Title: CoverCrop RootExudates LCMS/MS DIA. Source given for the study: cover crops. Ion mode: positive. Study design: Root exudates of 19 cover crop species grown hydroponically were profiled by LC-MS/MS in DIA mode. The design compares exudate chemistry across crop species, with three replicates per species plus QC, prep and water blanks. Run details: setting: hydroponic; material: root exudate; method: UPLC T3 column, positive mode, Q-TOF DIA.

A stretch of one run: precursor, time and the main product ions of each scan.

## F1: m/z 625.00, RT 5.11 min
[91.0544: 5%; 112.1123: 6%; 114.0918: 5%; 121.0286: 21%; 149.0235: 100%; 150.0268: 7%; 167.0348: 4%; 171.0054: 11%; 204.9812: 9%; 207.0655: 71%; 208.0688: 8%; 229.0475: 77%; 230.0506: 9%; 265.1072: 12%; 311.1820: 4%; 354.1897: 11%; 365.1923: 5%; 367.2086: 8%; 416.1323: 5%; 421.1105: 74%; 422.1140: 13%; 463.1217: 11%; 479.2725: 9%; 563.3777: 33%; 564.3810: 9%; 597.3452: 20%; 598.3485: 4%; 611.3240: 9%]

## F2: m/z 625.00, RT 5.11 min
[91.0547: 4%; 112.1123: 5%; 114.0917: 4%; 121.0289: 23%; 123.0814: 4%; 149.0236: 100%; 150.0270: 8%; 167.0345: 5%; 171.0056: 10%; 204.9808: 11%; 207.0657: 68%; 208.0690: 8%; 229.0476: 69%; 230.0508: 8%; 265.1077: 12%; 354.1891: 11%; 365.1930: 5%; 367.2083: 9%; 416.1320: 5%; 421.1106: 64%; 422.1140: 12%; 479.2748: 4%; 563.3777: 29%; 564.3810: 8%; 576.4098: 5%; 597.3459: 25%; 598.3489: 7%; 611.3251: 7%]

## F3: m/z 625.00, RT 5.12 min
[112.1120: 4%; 114.0924: 4%; 121.0285: 25%; 123.0815: 4%; 149.0234: 100%; 150.0267: 8%; 167.0346: 6%; 171.0054: 9%; 204.9811: 12%; 207.0655: 62%; 208.0686: 7%; 229.0473: 60%; 230.0511: 7%; 265.1075: 13%; 278.1379: 4%; 354.1889: 12%; 365.1925: 5%; 367.2088: 12%; 416.1324: 5%; 421.1104: 52%; 422.1138: 10%; 443.1461: 4%; 563.3774: 30%; 564.3801: 9%; 576.4081: 6%; 597.3457: 33%; 598.3488: 9%; 611.3245: 6%]

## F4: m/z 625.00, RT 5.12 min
[112.1123: 5%; 121.0286: 25%; 123.0811: 4%; 149.0234: 100%; 150.0271: 8%; 167.0342: 7%; 171.0056: 7%; 204.9811: 13%; 207.0653: 56%; 208.0691: 7%; 229.0473: 45%; 230.0511: 5%; 265.1075: 14%; 278.1367: 5%; 305.1004: 4%; 354.1884: 13%; 365.1918: 4%; 367.2084: 11%; 416.1321: 5%; 421.1104: 41%; 422.1146: 7%; 443.1459: 5%; 563.3775: 34%; 564.3796: 10%; 576.4075: 7%; 597.3452: 38%; 598.3492: 10%; 611.3235: 7%]

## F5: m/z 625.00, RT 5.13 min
[112.1122: 4%; 121.0286: 26%; 149.0235: 100%; 150.0269: 8%; 167.0341: 7%; 171.0053: 5%; 204.9811: 14%; 207.0656: 54%; 208.0690: 6%; 229.0477: 39%; 230.0511: 4%; 265.1077: 16%; 278.1370: 6%; 305.0995: 5%; 354.1891: 14%; 365.1922: 5%; 367.2090: 10%; 416.1327: 5%; 421.1108: 36%; 422.1144: 6%; 443.1457: 7%; 450.2930: 6%; 563.3781: 32%; 564.3806: 9%; 576.4086: 6%; 597.3459: 35%; 598.3497: 10%; 611.3246: 8%]

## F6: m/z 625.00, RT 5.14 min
[112.1123: 4%; 121.0286: 27%; 123.0807: 4%; 149.0236: 100%; 150.0275: 8%; 167.0344: 7%; 171.0058: 5%; 204.9811: 14%; 207.0657: 52%; 208.0690: 6%; 229.0476: 34%; 265.1076: 15%; 278.1368: 6%; 305.0998: 5%; 354.1889: 16%; 365.1925: 5%; 367.2083: 8%; 416.1327: 4%; 421.1106: 33%; 422.1143: 6%; 443.1455: 7%; 450.2935: 8%; 563.3777: 30%; 564.3810: 9%; 576.4092: 6%; 597.3456: 24%; 598.3491: 7%; 611.3246: 8%]

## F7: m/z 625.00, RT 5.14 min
[112.1123: 5%; 121.0286: 28%; 123.0806: 4%; 149.0236: 100%; 150.0271: 8%; 167.0342: 7%; 204.9808: 14%; 207.0655: 50%; 208.0688: 6%; 229.0477: 27%; 265.1079: 16%; 275.1255: 5%; 278.1371: 6%; 305.1002: 6%; 354.1895: 19%; 365.1931: 5%; 367.2086: 9%; 421.1108: 35%; 422.1147: 6%; 428.2308: 6%; 443.1461: 6%; 450.2933: 13%; 563.3779: 30%; 564.3804: 8%; 576.4084: 5%; 597.3461: 19%; 598.3495: 5%; 611.3246: 9%]

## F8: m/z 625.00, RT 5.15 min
[91.0544: 5%; 112.1121: 5%; 114.0922: 5%; 121.0287: 28%; 149.0235: 100%; 150.0270: 8%; 167.0342: 6%; 204.9810: 14%; 207.0655: 49%; 229.0479: 19%; 265.1076: 19%; 275.1252: 8%; 278.1378: 6%; 305.1003: 7%; 354.1892: 22%; 365.1930: 7%; 367.2081: 10%; 421.1106: 43%; 422.1145: 7%; 428.2308: 10%; 450.2935: 24%; 451.2957: 5%; 563.3774: 31%; 564.3804: 8%; 576.4089: 6%; 597.3453: 21%; 598.3475: 6%; 611.3244: 10%]

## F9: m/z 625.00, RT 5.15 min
[91.0545: 8%; 112.1125: 8%; 114.0924: 8%; 121.0286: 26%; 123.0811: 7%; 149.0236: 100%; 150.0271: 7%; 204.9813: 12%; 207.0656: 50%; 229.0487: 12%; 265.1074: 19%; 275.1255: 14%; 305.1005: 10%; 354.1894: 26%; 365.1925: 11%; 367.2075: 12%; 405.2448: 7%; 421.1109: 52%; 422.1145: 8%; 428.2298: 11%; 450.2936: 34%; 451.2979: 7%; 563.3773: 34%; 564.3804: 9%; 576.4096: 8%; 597.3456: 35%; 598.3502: 9%; 611.3242: 12%]

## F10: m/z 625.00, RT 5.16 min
[91.0547: 12%; 105.0700: 9%; 112.1122: 12%; 114.0919: 12%; 121.0284: 24%; 123.0811: 10%; 149.0235: 100%; 207.0656: 52%; 265.1074: 25%; 275.1255: 18%; 279.0945: 9%; 298.2166: 14%; 305.1003: 13%; 354.1890: 33%; 365.1921: 16%; 367.2085: 16%; 405.2463: 10%; 421.1106: 50%; 422.1145: 9%; 450.2937: 38%; 463.3250: 10%; 479.1535: 10%; 563.3777: 44%; 564.3816: 12%; 576.4080: 11%; 597.3461: 61%; 598.3494: 16%; 611.3237: 18%]

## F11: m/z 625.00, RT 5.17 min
[91.0547: 14%; 112.1125: 14%; 114.0925: 16%; 121.0284: 26%; 123.0806: 11%; 128.0628: 10%; 149.0235: 100%; 207.0656: 53%; 216.1386: 10%; 265.1075: 33%; 275.1258: 20%; 278.1369: 11%; 298.2162: 23%; 305.1017: 20%; 354.1890: 33%; 365.1930: 20%; 367.2087: 22%; 405.2470: 12%; 421.1111: 39%; 450.2935: 24%; 463.3247: 15%; 479.1522: 15%; 563.3778: 47%; 564.3802: 14%; 576.4086: 12%; 597.3456: 92%; 598.3483: 24%; 611.3246: 23%]

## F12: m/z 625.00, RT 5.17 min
[91.0544: 12%; 112.1121: 12%; 114.0922: 14%; 115.0549: 11%; 121.0285: 24%; 123.0813: 13%; 135.0808: 10%; 149.0235: 87%; 207.0656: 48%; 216.1385: 10%; 226.1596: 11%; 238.1555: 11%; 265.1078: 32%; 275.1262: 13%; 278.1385: 10%; 298.2165: 26%; 305.1006: 21%; 354.1894: 25%; 365.1926: 15%; 367.2085: 23%; 421.1107: 25%; 425.2151: 10%; 463.3245: 19%; 479.1538: 18%; 563.3772: 30%; 597.3452: 100%; 598.3491: 26%; 611.3245: 23%]

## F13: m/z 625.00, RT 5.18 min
[91.0544: 14%; 105.0704: 12%; 112.1126: 12%; 114.0927: 14%; 115.0543: 11%; 121.0288: 28%; 123.0813: 12%; 149.0238: 95%; 204.9815: 14%; 207.0657: 50%; 226.1594: 14%; 238.1576: 15%; 265.1078: 37%; 275.1263: 12%; 277.1413: 13%; 298.2171: 29%; 305.1002: 25%; 354.1889: 23%; 365.1942: 12%; 367.2094: 33%; 421.1116: 22%; 425.2162: 16%; 463.3255: 26%; 479.1529: 18%; 563.3776: 16%; 597.3459: 100%; 598.3488: 27%; 611.3248: 28%]

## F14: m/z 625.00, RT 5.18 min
[91.0544: 15%; 112.1120: 12%; 114.0916: 14%; 115.0541: 10%; 121.0285: 30%; 123.0807: 11%; 128.0624: 11%; 149.0235: 100%; 204.9808: 16%; 207.0654: 53%; 214.0872: 13%; 226.1589: 14%; 238.1576: 16%; 265.1075: 38%; 277.1411: 14%; 279.0952: 10%; 298.2165: 24%; 305.1007: 28%; 354.1888: 26%; 367.2088: 36%; 383.1692: 14%; 421.1107: 22%; 425.2136: 15%; 463.3243: 26%; 479.1523: 17%; 597.3455: 69%; 598.3481: 17%; 611.3248: 26%]

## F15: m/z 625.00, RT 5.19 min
[91.0544: 13%; 105.0697: 10%; 114.0924: 15%; 115.0549: 10%; 121.0285: 27%; 123.0811: 11%; 128.0629: 10%; 149.0236: 100%; 204.9810: 19%; 207.0654: 51%; 214.0868: 16%; 226.1597: 18%; 238.1577: 20%; 265.1077: 39%; 277.1406: 14%; 278.1385: 11%; 298.2161: 18%; 305.1002: 30%; 354.1885: 26%; 367.2082: 38%; 383.1708: 12%; 421.1099: 25%; 425.2132: 10%; 463.3255: 20%; 479.1528: 14%; 551.1744: 11%; 597.3450: 34%; 611.3247: 21%]

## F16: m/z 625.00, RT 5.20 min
[91.0546: 13%; 105.0701: 9%; 112.1124: 10%; 114.0916: 15%; 115.0546: 11%; 121.0286: 27%; 128.0614: 9%; 149.0234: 100%; 204.9808: 20%; 207.0654: 56%; 214.0869: 18%; 226.1591: 21%; 238.1579: 22%; 265.1072: 42%; 277.1413: 16%; 278.1387: 11%; 298.2166: 16%; 305.1002: 31%; 354.1886: 26%; 367.2086: 40%; 396.1887: 11%; 421.1104: 30%; 463.3252: 13%; 479.1520: 11%; 551.1743: 13%; 563.3772: 9%; 597.3455: 14%; 611.3229: 14%]

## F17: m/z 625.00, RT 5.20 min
[91.0546: 12%; 105.0699: 10%; 112.1126: 9%; 114.0917: 17%; 115.0541: 9%; 121.0286: 25%; 123.0809: 10%; 128.0619: 10%; 149.0235: 100%; 175.1167: 9%; 204.9812: 19%; 207.0654: 59%; 214.0859: 14%; 226.1594: 24%; 238.1579: 23%; 265.1077: 46%; 277.1416: 16%; 278.1381: 13%; 298.2165: 15%; 305.1001: 32%; 354.1888: 25%; 367.2082: 40%; 396.1885: 14%; 421.1102: 35%; 479.1534: 10%; 551.1734: 14%; 563.3768: 15%; 611.3248: 9%]

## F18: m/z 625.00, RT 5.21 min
[91.0544: 14%; 105.0703: 10%; 112.1122: 10%; 114.0920: 20%; 121.0284: 24%; 123.0807: 10%; 128.0613: 9%; 149.0235: 100%; 204.9809: 18%; 207.0655: 61%; 214.0863: 11%; 224.2131: 11%; 226.1592: 32%; 238.1582: 26%; 265.1070: 52%; 277.1416: 17%; 278.1378: 15%; 298.2168: 18%; 305.1001: 32%; 331.2092: 14%; 354.1892: 19%; 367.2079: 35%; 396.1877: 14%; 421.1101: 34%; 479.1525: 12%; 551.1727: 14%; 563.3768: 25%; 604.4034: 10%]

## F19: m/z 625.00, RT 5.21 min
[91.0544: 13%; 114.0915: 23%; 115.0547: 11%; 121.0285: 22%; 123.0811: 11%; 149.0234: 100%; 204.9805: 18%; 207.0651: 59%; 223.2167: 12%; 224.2128: 22%; 226.1590: 40%; 238.1586: 26%; 265.1069: 44%; 277.1411: 18%; 278.1372: 16%; 298.2162: 20%; 305.1002: 35%; 331.2086: 19%; 354.1891: 14%; 367.2080: 26%; 421.1096: 27%; 461.2350: 13%; 479.1523: 12%; 551.1729: 16%; 563.3769: 40%; 564.3793: 11%; 604.3109: 12%; 604.4032: 12%]

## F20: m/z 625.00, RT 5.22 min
[91.0547: 13%; 112.1124: 11%; 114.0916: 22%; 121.0287: 25%; 149.0235: 100%; 201.0475: 11%; 204.9810: 19%; 207.0655: 55%; 216.1388: 12%; 223.2170: 16%; 224.2131: 36%; 226.1592: 40%; 238.1588: 22%; 265.1075: 40%; 277.1418: 14%; 278.1377: 19%; 279.0942: 11%; 298.2161: 23%; 305.1008: 36%; 331.2087: 24%; 367.2092: 19%; 421.1104: 21%; 479.1527: 13%; 551.1738: 20%; 563.3772: 45%; 564.3817: 14%; 604.3111: 12%; 604.4029: 12%]

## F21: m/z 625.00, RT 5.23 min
[91.0545: 14%; 112.1127: 12%; 114.0921: 25%; 121.0285: 25%; 142.1341: 13%; 149.0234: 100%; 201.0476: 12%; 204.9809: 22%; 207.0653: 59%; 216.1388: 12%; 223.2169: 20%; 224.2128: 53%; 226.1590: 43%; 238.1591: 21%; 265.1073: 43%; 277.1414: 13%; 278.1373: 22%; 298.2165: 30%; 305.1001: 33%; 331.2085: 31%; 367.2080: 15%; 421.1102: 20%; 450.2427: 17%; 479.1526: 16%; 551.1740: 35%; 563.3768: 49%; 564.3802: 14%; 604.4026: 15%]

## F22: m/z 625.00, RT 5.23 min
[91.0546: 15%; 112.1124: 13%; 114.0925: 26%; 121.0287: 21%; 128.0600: 14%; 142.1339: 17%; 149.0236: 100%; 204.9810: 15%; 207.0654: 61%; 216.1385: 16%; 223.2173: 21%; 224.2129: 75%; 226.1596: 42%; 238.1585: 19%; 265.1076: 47%; 278.1377: 20%; 298.2172: 36%; 305.1027: 25%; 331.2090: 38%; 421.1107: 24%; 450.2438: 27%; 479.1537: 19%; 551.1742: 55%; 563.3776: 52%; 576.4092: 14%; 582.2320: 14%; 604.4037: 19%; 604.9054: 13%]

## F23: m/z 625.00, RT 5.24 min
[91.0544: 18%; 100.1125: 15%; 114.0918: 27%; 121.0286: 18%; 142.1335: 17%; 149.0235: 100%; 207.0656: 71%; 216.1389: 20%; 224.2129: 77%; 226.1593: 38%; 229.0485: 22%; 238.1580: 21%; 265.1077: 51%; 278.1388: 16%; 298.2169: 42%; 331.2088: 38%; 367.2088: 15%; 413.1965: 15%; 421.1111: 32%; 450.2438: 43%; 450.7441: 17%; 479.1531: 19%; 551.1736: 63%; 563.3778: 60%; 564.3799: 17%; 582.2320: 15%; 604.4022: 25%; 604.9053: 16%]

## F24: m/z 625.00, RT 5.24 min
[91.0547: 18%; 105.0704: 14%; 114.0920: 27%; 123.0816: 14%; 128.0597: 15%; 130.0294: 19%; 133.0870: 21%; 148.0397: 17%; 149.0238: 100%; 207.0657: 73%; 216.1385: 21%; 224.2127: 50%; 226.1590: 33%; 229.0475: 25%; 238.1593: 20%; 265.1075: 48%; 298.2168: 48%; 331.2090: 49%; 367.2086: 19%; 421.1106: 41%; 450.2433: 63%; 450.7440: 24%; 479.1541: 21%; 551.1733: 39%; 563.3774: 69%; 564.3814: 19%; 604.4036: 25%; 604.9058: 15%]

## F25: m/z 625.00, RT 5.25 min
[91.0542: 20%; 114.0922: 25%; 123.0810: 14%; 130.0292: 23%; 133.0878: 23%; 148.0394: 20%; 149.0235: 100%; 207.0654: 73%; 216.1384: 23%; 224.2129: 28%; 226.1586: 31%; 229.0475: 31%; 238.1582: 18%; 265.1075: 50%; 298.2168: 51%; 331.2090: 64%; 367.2080: 23%; 394.2562: 15%; 421.1113: 45%; 450.2434: 56%; 450.7440: 20%; 479.1535: 23%; 551.1744: 19%; 563.3774: 57%; 564.3809: 16%; 604.4030: 22%; 604.9047: 16%; 619.3915: 17%]

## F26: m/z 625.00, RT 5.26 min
[91.0545: 17%; 105.0703: 15%; 114.0923: 25%; 123.0811: 13%; 130.0297: 22%; 133.0888: 18%; 148.0402: 21%; 149.0238: 100%; 207.0658: 73%; 216.1393: 19%; 226.1590: 30%; 229.0477: 37%; 238.1595: 21%; 265.1074: 47%; 298.2170: 44%; 331.2095: 87%; 332.2131: 14%; 367.2095: 29%; 394.2568: 18%; 413.1972: 14%; 421.1116: 48%; 450.2450: 33%; 479.1528: 26%; 480.2566: 15%; 563.3773: 35%; 604.4034: 20%; 604.9062: 14%; 619.3911: 14%]

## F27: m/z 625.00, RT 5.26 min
[91.0543: 17%; 105.0703: 14%; 114.0915: 23%; 123.0811: 14%; 130.0298: 17%; 148.0403: 16%; 149.0235: 99%; 207.0654: 79%; 216.1386: 13%; 226.1592: 29%; 229.0476: 45%; 238.1589: 20%; 263.1267: 15%; 265.1075: 51%; 298.2169: 28%; 308.2231: 18%; 331.2091: 100%; 332.2132: 18%; 367.2084: 35%; 394.2571: 16%; 413.1978: 15%; 421.1107: 51%; 450.2445: 16%; 479.1526: 35%; 480.2570: 22%; 563.3766: 18%; 604.3113: 15%; 604.4037: 18%]

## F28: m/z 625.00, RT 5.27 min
[91.0542: 14%; 105.0696: 11%; 112.1125: 10%; 114.0919: 19%; 115.0544: 11%; 121.0292: 12%; 123.0806: 12%; 149.0234: 85%; 201.0467: 10%; 207.0654: 75%; 226.1585: 24%; 229.0473: 53%; 238.1585: 18%; 263.1257: 15%; 265.1069: 42%; 290.2113: 20%; 298.2165: 14%; 308.2219: 32%; 331.2090: 100%; 332.2129: 15%; 351.1800: 12%; 367.2074: 30%; 413.1965: 13%; 421.1102: 53%; 479.1517: 37%; 480.2567: 25%; 604.3104: 16%; 604.4025: 14%]

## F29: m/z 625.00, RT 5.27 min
[91.0546: 13%; 112.1128: 10%; 114.0917: 17%; 115.0546: 10%; 123.0800: 11%; 135.0810: 11%; 149.0234: 75%; 201.0475: 10%; 207.0654: 71%; 226.1581: 21%; 229.0475: 54%; 238.1583: 16%; 251.1245: 9%; 263.1253: 15%; 265.1071: 39%; 279.0949: 10%; 290.2115: 29%; 308.2219: 49%; 331.2089: 100%; 332.2124: 16%; 351.1784: 11%; 367.2083: 28%; 413.1958: 13%; 421.1100: 52%; 479.1521: 44%; 480.2561: 22%; 604.3099: 11%; 604.4024: 11%]

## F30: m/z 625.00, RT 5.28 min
[91.0542: 12%; 105.0702: 9%; 112.1127: 10%; 114.0920: 16%; 115.0543: 9%; 119.0857: 8%; 123.0804: 10%; 149.0235: 64%; 201.0478: 9%; 207.0656: 63%; 226.1589: 17%; 229.0475: 49%; 238.1591: 14%; 251.1268: 9%; 263.1266: 16%; 265.1067: 34%; 279.0941: 9%; 290.2117: 30%; 308.2224: 49%; 309.2251: 10%; 331.2091: 100%; 332.2131: 17%; 367.2081: 27%; 413.1961: 13%; 421.1105: 44%; 479.1524: 37%; 480.2575: 14%; 604.4020: 9%]

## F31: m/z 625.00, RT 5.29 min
[91.0546: 11%; 105.0701: 9%; 112.1125: 8%; 114.0917: 13%; 119.0862: 7%; 123.0805: 8%; 135.0807: 7%; 149.0233: 53%; 201.0469: 8%; 207.0654: 52%; 226.1587: 15%; 229.0475: 42%; 238.1589: 18%; 242.1902: 7%; 251.1245: 8%; 263.1259: 18%; 265.1070: 26%; 290.2115: 21%; 291.2051: 8%; 308.2219: 34%; 331.2090: 100%; 332.2125: 15%; 349.1987: 7%; 367.2084: 28%; 413.1953: 11%; 421.1103: 36%; 479.1519: 29%; 604.4025: 7%]

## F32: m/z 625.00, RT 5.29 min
[91.0543: 9%; 105.0697: 7%; 112.1128: 7%; 114.0919: 12%; 115.0545: 6%; 123.0813: 8%; 128.0617: 6%; 135.0813: 7%; 149.0233: 42%; 175.1174: 6%; 201.0479: 6%; 207.0653: 42%; 226.1595: 12%; 229.0477: 31%; 238.1591: 22%; 251.1264: 6%; 263.1259: 18%; 265.1079: 22%; 279.0941: 7%; 290.2122: 9%; 308.2222: 17%; 331.2093: 100%; 332.2126: 15%; 367.2089: 29%; 413.1946: 12%; 421.1104: 24%; 479.1523: 22%; 563.3769: 7%]

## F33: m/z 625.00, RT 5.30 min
[91.0541: 8%; 105.0705: 7%; 112.1126: 7%; 114.0919: 11%; 115.0546: 6%; 119.0852: 6%; 123.0810: 6%; 135.0808: 7%; 149.0234: 35%; 201.0468: 6%; 207.0656: 37%; 226.1593: 12%; 229.0477: 25%; 238.1591: 24%; 263.1261: 22%; 265.1070: 18%; 279.0953: 6%; 308.2224: 6%; 331.2089: 100%; 332.2122: 16%; 349.1976: 6%; 367.2083: 32%; 368.2129: 6%; 413.1948: 11%; 421.1101: 20%; 479.1524: 22%; 563.3761: 12%; 582.2304: 6%]

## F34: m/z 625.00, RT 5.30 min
[91.0543: 8%; 105.0701: 7%; 112.1121: 6%; 114.0918: 12%; 115.0551: 6%; 123.0808: 6%; 135.0811: 8%; 149.0235: 33%; 201.0475: 6%; 207.0654: 35%; 226.1593: 11%; 229.0476: 22%; 238.1593: 23%; 251.1269: 6%; 263.1260: 24%; 265.1078: 20%; 307.1520: 6%; 331.2090: 100%; 332.2128: 16%; 363.1421: 6%; 367.2089: 41%; 368.2125: 8%; 413.1951: 10%; 421.1106: 16%; 479.1527: 25%; 499.1588: 6%; 513.1381: 7%; 563.3765: 17%]

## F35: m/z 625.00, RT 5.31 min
[91.0540: 9%; 105.0703: 7%; 114.0918: 13%; 119.0862: 7%; 123.0812: 7%; 135.0807: 9%; 149.0235: 32%; 201.0472: 6%; 207.0657: 37%; 226.1590: 13%; 229.0479: 19%; 230.1899: 6%; 238.1592: 22%; 263.1257: 26%; 265.1077: 25%; 331.2091: 100%; 332.2127: 16%; 363.1427: 8%; 367.2088: 56%; 368.2134: 11%; 413.1962: 11%; 421.1108: 14%; 479.1525: 32%; 481.2849: 8%; 499.1579: 9%; 513.1370: 10%; 563.3774: 27%; 564.3819: 8%]

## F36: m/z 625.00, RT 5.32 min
[91.0546: 11%; 105.0701: 8%; 114.0919: 13%; 123.0810: 8%; 135.0803: 11%; 149.0236: 31%; 207.0657: 32%; 226.1593: 15%; 229.0484: 14%; 230.1905: 8%; 238.1597: 19%; 263.1258: 27%; 265.1075: 29%; 329.1936: 8%; 331.2093: 100%; 332.2130: 16%; 363.1432: 8%; 367.2089: 73%; 368.2120: 14%; 413.1969: 10%; 421.1113: 10%; 472.2565: 9%; 479.1526: 38%; 481.2874: 24%; 499.1581: 12%; 513.1378: 9%; 563.3776: 32%; 564.3820: 9%]

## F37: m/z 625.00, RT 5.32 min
[91.0543: 11%; 105.0701: 8%; 114.0919: 15%; 119.0861: 7%; 129.0672: 9%; 130.0503: 8%; 135.0809: 12%; 149.0235: 28%; 207.0654: 30%; 226.1597: 22%; 229.0480: 9%; 230.1901: 9%; 238.1598: 16%; 263.1261: 24%; 265.1077: 25%; 329.1935: 9%; 331.2091: 100%; 332.2127: 16%; 367.2090: 74%; 368.2133: 14%; 413.1953: 10%; 472.2550: 13%; 479.1525: 35%; 481.2874: 50%; 482.2906: 12%; 499.1578: 15%; 563.3771: 33%; 564.3808: 9%]

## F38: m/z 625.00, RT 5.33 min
[91.0548: 12%; 105.0703: 8%; 114.0916: 15%; 119.0859: 7%; 129.0668: 12%; 130.0514: 12%; 135.0804: 12%; 147.0775: 8%; 149.0237: 22%; 207.0660: 26%; 226.1589: 29%; 230.1900: 9%; 238.1591: 13%; 263.1256: 23%; 265.1075: 23%; 329.1938: 9%; 331.2091: 100%; 332.2123: 16%; 367.2088: 57%; 368.2122: 11%; 413.1960: 9%; 472.2555: 16%; 479.1524: 29%; 481.2880: 81%; 482.2916: 19%; 499.1580: 18%; 563.3776: 35%; 564.3796: 9%]

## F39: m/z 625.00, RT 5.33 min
[91.0546: 10%; 105.0705: 7%; 114.0919: 12%; 119.0864: 7%; 129.0669: 12%; 130.0506: 15%; 135.0806: 11%; 147.0777: 8%; 149.0235: 15%; 207.0659: 20%; 226.1594: 25%; 238.1598: 9%; 263.1259: 17%; 265.1080: 17%; 331.2091: 74%; 332.2125: 11%; 367.2090: 28%; 413.1977: 7%; 469.2424: 7%; 472.2561: 20%; 472.7588: 8%; 479.1522: 19%; 481.2880: 100%; 482.2917: 25%; 497.2583: 7%; 499.1579: 19%; 563.3774: 28%; 564.3799: 8%]

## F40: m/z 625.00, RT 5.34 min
[91.0542: 6%; 114.0918: 8%; 129.0664: 10%; 130.0506: 14%; 135.0809: 9%; 147.0772: 8%; 149.0238: 10%; 207.0657: 12%; 226.1594: 16%; 238.1595: 7%; 263.1262: 13%; 265.1082: 10%; 277.2174: 5%; 329.1928: 5%; 331.2095: 40%; 332.2130: 6%; 367.2084: 11%; 463.2771: 6%; 464.2657: 6%; 469.2424: 6%; 472.2563: 17%; 472.7581: 7%; 479.1525: 12%; 481.2883: 100%; 482.2915: 25%; 497.2581: 6%; 499.1581: 20%; 563.3779: 16%]

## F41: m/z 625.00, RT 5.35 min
[91.0543: 6%; 114.0920: 6%; 129.0664: 10%; 130.0504: 13%; 135.0809: 9%; 147.0772: 7%; 149.0235: 8%; 207.0652: 10%; 226.1589: 11%; 238.1591: 6%; 263.1257: 10%; 265.1076: 9%; 277.2160: 6%; 331.2092: 27%; 363.1870: 5%; 367.2085: 6%; 407.1315: 5%; 463.2767: 6%; 464.2657: 7%; 469.2428: 5%; 472.2563: 15%; 472.7574: 6%; 479.1522: 11%; 481.2881: 100%; 482.2910: 24%; 497.2573: 6%; 499.1579: 18%; 563.3777: 10%]

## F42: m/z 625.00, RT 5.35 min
[91.0545: 7%; 114.0920: 7%; 119.0862: 5%; 129.0666: 10%; 130.0506: 13%; 135.0806: 9%; 147.0771: 8%; 149.0237: 10%; 207.0655: 13%; 226.1593: 10%; 238.1590: 8%; 263.1260: 12%; 265.1079: 10%; 277.2166: 6%; 329.1936: 5%; 331.2090: 26%; 363.1857: 5%; 367.2089: 5%; 407.1320: 8%; 463.2760: 6%; 464.2653: 7%; 472.2554: 11%; 479.1530: 15%; 481.2881: 100%; 482.2919: 24%; 497.2580: 6%; 499.1573: 18%; 563.3769: 9%]

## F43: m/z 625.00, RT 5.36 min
[91.0544: 9%; 105.0699: 8%; 112.1124: 8%; 114.0919: 12%; 119.0861: 7%; 123.0815: 7%; 129.0672: 11%; 130.0507: 14%; 135.0802: 12%; 147.0772: 8%; 149.0236: 18%; 207.0656: 21%; 226.1594: 14%; 238.1602: 16%; 263.1259: 16%; 265.1076: 16%; 329.1941: 7%; 331.2094: 35%; 367.2083: 7%; 407.1322: 13%; 413.1981: 8%; 472.2556: 9%; 479.1535: 22%; 481.2882: 100%; 482.2918: 23%; 499.1579: 19%; 544.2909: 9%; 563.3776: 16%]

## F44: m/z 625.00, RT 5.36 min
[91.0546: 19%; 105.0702: 14%; 112.1122: 16%; 114.0918: 22%; 129.0674: 15%; 130.0509: 15%; 135.0811: 19%; 149.0233: 34%; 207.0659: 42%; 226.1593: 31%; 230.1903: 14%; 238.1595: 34%; 240.1754: 19%; 263.1263: 24%; 265.1078: 31%; 331.2088: 57%; 367.2087: 15%; 373.1369: 18%; 387.1992: 15%; 407.1316: 17%; 413.1953: 17%; 479.1528: 37%; 481.2880: 100%; 482.2906: 22%; 499.1580: 18%; 544.2907: 31%; 563.3774: 37%; 576.4102: 14%]

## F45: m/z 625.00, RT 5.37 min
[91.0544: 38%; 105.0698: 28%; 112.1125: 39%; 114.0922: 44%; 123.0807: 27%; 129.0672: 28%; 135.0808: 29%; 149.0233: 63%; 201.0471: 27%; 207.0658: 87%; 226.1594: 83%; 230.1918: 31%; 238.1595: 71%; 240.1750: 39%; 263.1260: 34%; 265.1073: 64%; 279.0950: 27%; 331.2092: 81%; 367.2076: 30%; 373.1372: 57%; 387.1994: 42%; 413.1971: 33%; 479.1525: 59%; 481.2874: 100%; 544.2905: 97%; 545.2938: 28%; 563.3767: 82%; 576.4085: 32%]

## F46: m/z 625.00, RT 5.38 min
[91.0547: 26%; 112.1125: 30%; 114.0921: 29%; 123.0809: 19%; 135.0809: 18%; 149.0235: 41%; 168.1018: 21%; 201.0482: 19%; 207.0656: 56%; 226.1590: 70%; 227.1662: 18%; 230.1906: 24%; 238.1593: 45%; 240.1750: 26%; 260.0537: 22%; 265.1071: 47%; 279.0950: 18%; 331.2083: 33%; 367.2085: 20%; 373.1366: 57%; 387.1991: 39%; 413.1961: 23%; 479.1520: 35%; 481.2861: 41%; 544.2900: 100%; 545.2938: 33%; 563.3778: 46%; 576.4091: 28%]

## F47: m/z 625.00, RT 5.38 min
[91.0545: 19%; 100.0396: 17%; 112.1125: 23%; 114.0918: 23%; 117.0596: 15%; 149.0236: 31%; 160.0645: 18%; 168.1019: 18%; 175.0859: 16%; 207.0658: 41%; 226.1593: 55%; 230.1901: 18%; 238.1587: 28%; 257.1650: 22%; 260.0536: 25%; 265.1079: 42%; 321.1677: 14%; 331.2085: 17%; 367.2093: 16%; 373.1371: 55%; 387.1992: 36%; 413.1969: 17%; 479.1530: 27%; 481.2860: 23%; 544.2906: 100%; 545.2941: 31%; 563.3771: 22%; 576.4085: 23%]

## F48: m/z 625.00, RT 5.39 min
[91.0546: 23%; 100.0399: 18%; 105.0693: 16%; 112.1127: 29%; 114.0916: 26%; 119.0856: 15%; 149.0235: 35%; 160.0645: 55%; 168.1015: 22%; 175.0863: 43%; 207.0657: 50%; 226.1592: 51%; 230.1907: 19%; 238.1587: 23%; 257.1654: 59%; 260.0537: 23%; 265.1078: 56%; 321.1670: 15%; 331.2086: 15%; 367.2082: 18%; 373.1370: 60%; 387.1981: 31%; 413.1943: 18%; 479.1531: 30%; 481.2868: 18%; 544.2908: 100%; 545.2941: 30%; 576.4097: 24%]

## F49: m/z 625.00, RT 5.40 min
[91.0545: 15%; 105.0696: 13%; 112.1126: 15%; 114.0920: 21%; 119.0853: 11%; 123.0808: 10%; 149.0237: 29%; 160.0639: 86%; 175.0867: 68%; 207.0660: 40%; 226.1593: 23%; 230.1904: 14%; 238.1599: 14%; 257.1650: 100%; 258.1683: 18%; 265.1077: 58%; 279.0947: 10%; 309.1669: 11%; 321.1684: 10%; 367.2082: 20%; 373.1371: 18%; 387.2001: 13%; 413.1946: 14%; 451.2776: 11%; 479.1526: 26%; 479.2726: 14%; 544.2909: 31%; 576.4078: 13%]

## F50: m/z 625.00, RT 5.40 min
[91.0542: 11%; 105.0694: 8%; 112.1122: 10%; 114.0920: 15%; 115.0546: 7%; 119.0856: 7%; 123.0810: 8%; 148.0762: 9%; 149.0236: 23%; 160.0637: 85%; 161.0660: 9%; 175.0868: 67%; 207.0660: 28%; 226.1591: 11%; 230.1907: 9%; 238.1589: 10%; 242.1422: 11%; 257.1652: 100%; 258.1685: 18%; 265.1076: 42%; 309.1662: 7%; 367.2085: 19%; 413.1918: 11%; 451.2783: 10%; 479.1537: 17%; 479.2730: 9%; 494.2699: 7%; 544.2903: 8%]

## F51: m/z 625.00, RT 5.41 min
[91.0546: 7%; 105.0697: 7%; 112.1120: 8%; 114.0918: 12%; 119.0855: 6%; 123.0804: 6%; 133.0532: 7%; 146.0609: 6%; 148.0759: 9%; 149.0236: 19%; 160.0634: 87%; 161.0663: 9%; 175.0865: 69%; 176.0897: 7%; 207.0654: 23%; 226.1587: 8%; 230.1904: 7%; 238.1601: 8%; 242.1412: 10%; 257.1649: 100%; 258.1683: 17%; 265.1075: 33%; 363.1426: 6%; 367.2086: 19%; 413.1908: 8%; 451.2770: 11%; 479.1527: 11%; 494.2686: 8%]
